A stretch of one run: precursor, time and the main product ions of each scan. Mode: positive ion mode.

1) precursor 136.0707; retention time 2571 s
mz: 63.3262 i: 9
mz: 91.0516 i: 100
mz: 91.3130 i: 8
mz: 92.0490 i: 27
mz: 92.3003 i: 4

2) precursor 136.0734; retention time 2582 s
mz: 91.0491 i: 100
mz: 92.0454 i: 8
mz: 93.0512 i: 10
mz: 119.0653 i: 6

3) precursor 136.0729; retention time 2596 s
mz: 91.0523 i: 100
mz: 91.1976 i: 4
mz: 91.6112 i: 4
mz: 91.7939 i: 17
mz: 92.0530 i: 47

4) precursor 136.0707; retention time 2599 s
mz: 65.0014 i: 8
mz: 91.0485 i: 100
mz: 92.0539 i: 24
mz: 118.0597 i: 15

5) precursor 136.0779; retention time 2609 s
mz: 89.0370 i: 10
mz: 90.9383 i: 6
mz: 91.0535 i: 100
mz: 92.0527 i: 70
mz: 120.1010 i: 3

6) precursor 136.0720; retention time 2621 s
mz: 58.8166 i: 3
mz: 88.7537 i: 2
mz: 91.0515 i: 100
mz: 91.2400 i: 2
mz: 91.6392 i: 9
mz: 92.0503 i: 29
mz: 96.5501 i: 5
mz: 119.9061 i: 3

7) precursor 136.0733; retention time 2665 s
mz: 51.4236 i: 9
mz: 88.5238 i: 4
mz: 91.0506 i: 100
mz: 91.1394 i: 5
mz: 91.3176 i: 8
mz: 91.3634 i: 4
mz: 92.0514 i: 18
mz: 92.6182 i: 4
mz: 94.3075 i: 7

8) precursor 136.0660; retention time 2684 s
mz: 54.7533 i: 5
mz: 62.6946 i: 6
mz: 91.0519 i: 100
mz: 92.0549 i: 48
mz: 92.3428 i: 5
mz: 92.6167 i: 7

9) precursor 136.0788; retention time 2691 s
mz: 89.0300 i: 26
mz: 90.9749 i: 9
mz: 91.0498 i: 100
mz: 92.0504 i: 30
mz: 95.8729 i: 3
mz: 117.0457 i: 7

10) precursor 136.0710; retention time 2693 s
mz: 78.2375 i: 18
mz: 91.0529 i: 100
mz: 91.1972 i: 17
mz: 92.0471 i: 18
mz: 92.9515 i: 7
mz: 93.8415 i: 7
mz: 110.4561 i: 9

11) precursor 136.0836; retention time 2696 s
mz: 48.9154 i: 3
mz: 91.0506 i: 100
mz: 91.9094 i: 6
mz: 92.0536 i: 44
mz: 118.0851 i: 15
mz: 136.0811 i: 14

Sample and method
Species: Bacteria (unidentified marine isolate)
MS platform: micrOTOF-Q II
Insecticidal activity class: C
Extract: ethyl acetate
Method: C18 reverse phase, ESI positive, micrOTOF-Q II
Medium: A1 liquid medium
Material: bacterial culture extract
Dataset: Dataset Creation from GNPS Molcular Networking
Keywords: Marine, Bacteria
